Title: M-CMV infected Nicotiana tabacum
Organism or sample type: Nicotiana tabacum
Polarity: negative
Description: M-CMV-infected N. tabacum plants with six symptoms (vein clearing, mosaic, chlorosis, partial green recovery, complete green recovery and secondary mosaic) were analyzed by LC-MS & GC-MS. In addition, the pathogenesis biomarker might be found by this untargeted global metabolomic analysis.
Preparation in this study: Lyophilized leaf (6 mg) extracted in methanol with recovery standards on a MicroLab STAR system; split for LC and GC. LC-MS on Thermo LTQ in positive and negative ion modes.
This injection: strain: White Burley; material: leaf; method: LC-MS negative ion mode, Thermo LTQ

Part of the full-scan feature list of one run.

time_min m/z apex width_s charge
4.78 696.9 8.8e2 4 -
4.78 344.6 8.6e2 6 -
4.78 392.3 6.4e2 8 -
4.78 641.3 5.8e2 8 -
4.78 473.2 5.5e2 14 -
4.78 678.8 5.5e2 4 -
4.78 650.9 4.9e2 6 -
4.79 709.6 1.4e3 2 1
4.79 454.4 6.1e2 3 -
4.79 655.4 5.9e2 8 -
4.79 448.7 5.8e2 3 -
4.79 731.5 5.4e2 3 -
4.79 470.6 4.9e2 4 -
4.80 423.3 3.2e3 3 1
4.80 272.9 1.0e3 17 -
4.80 372.5 9.1e2 9 -
4.80 526.1 7.9e2 3 -
4.80 596.4 7.4e2 4 -
4.80 633.1 7.3e2 4 -
4.80 607.2 6.3e2 9 -
4.80 632.5 6.2e2 4 -
4.80 625.3 6.0e2 3 -
4.80 707.4 5.8e2 12 -
4.80 350.6 5.1e2 8 -
4.80 562.4 5.1e2 5 -
4.80 681.5 5.0e2 4 -
4.80 354.6 5.0e2 4 -
4.81 334.7 9.8e2 4 -
4.81 673.4 7.8e2 4 1
4.81 272.3 7.0e2 3 -
4.81 485.5 5.1e2 4 -
4.82 575.3 2.1e3 2 1
4.82 508.3 1.3e3 2 -
4.82 422.7 8.5e2 3 -
4.82 791.4 6.2e2 2 1
4.82 493.2 6.1e2 12 -
4.83 748.8 1.5e3 4 -
4.83 469.3 1.4e3 2 -
4.83 396.2 8.5e2 2 -
4.83 713.5 5.6e2 16 -
4.83 804.2 5.3e2 5 -
4.83 689.4 5.1e2 11 -
4.83 511.1 4.9e2 3 -
4.84 383.2 1.9e3 2 -
4.84 387.1 1.1e3 6 -
4.84 629.2 9.1e2 4 1
4.84 687.3 6.8e2 8 -
4.84 603.3 6.8e2 7 -
4.84 517.1 5.9e2 4 -
4.85 348.5 8.1e2 2 -
4.85 384.3 8.1e2 7 -
4.85 560.6 7.5e2 8 -
4.85 467.2 6.3e2 9 -
4.85 324.5 4.9e2 8 -
4.85 642.6 4.9e2 16 -
4.85 540.5 4.9e2 5 -
4.86 501.3 3.1e3 2 1
4.86 499.5 1.2e3 3 -
4.86 500.5 8.1e2 8 -
4.86 352.6 8.0e2 2 -
4.86 465.0 7.0e2 3 -
4.86 706.9 6.4e2 4 -
4.86 902.2 5.4e2 4 -
4.86 672.5 5.2e2 14 -
4.86 404.0 5.0e2 3 -
4.87 681.2 1.8e3 3 1
4.87 375.0 8.9e2 4 -
4.87 489.2 2.0e3 2 1
4.87 619.4 1.5e3 2 1
4.87 287.3 9.6e2 3 -
4.87 518.8 6.5e2 6 -
4.88 505.4 3.5e3 2 -
4.88 310.4 3.2e3 2 -
4.88 425.1 2.4e3 2 1
4.88 88.1 1.9e3 32 -
4.88 413.3 1.7e3 3 -
4.88 668.8 8.1e2 4 -
4.88 412.4 7.0e2 11 -
4.88 376.1 5.5e2 5 -
4.88 196.2 4.9e2 22 -
4.89 561.4 9.3e2 4 -
4.89 695.3 8.3e2 9 -
4.89 701.2 8.2e2 4 1
4.89 608.2 5.9e2 8 -
4.89 673.3 5.3e2 3 -
4.89 654.5 4.9e2 4 -
4.89 486.3 4.9e2 4 -
4.90 380.1 2.4e3 2 -
4.90 699.1 1.1e3 4 1
4.90 713.0 7.4e2 4 -
4.90 719.3 6.5e2 3 1
4.90 409.2 5.0e2 15 -
4.91 697.2 3.6e3 2 -
4.91 772.1 2.6e3 4 -
4.91 456.5 8.2e2 7 -
4.91 517.5 8.1e2 3 -
4.91 453.3 7.0e2 6 -
4.91 727.3 6.5e2 10 -
4.91 609.2 6.5e2 9 -
4.91 110.1 5.8e2 33 -
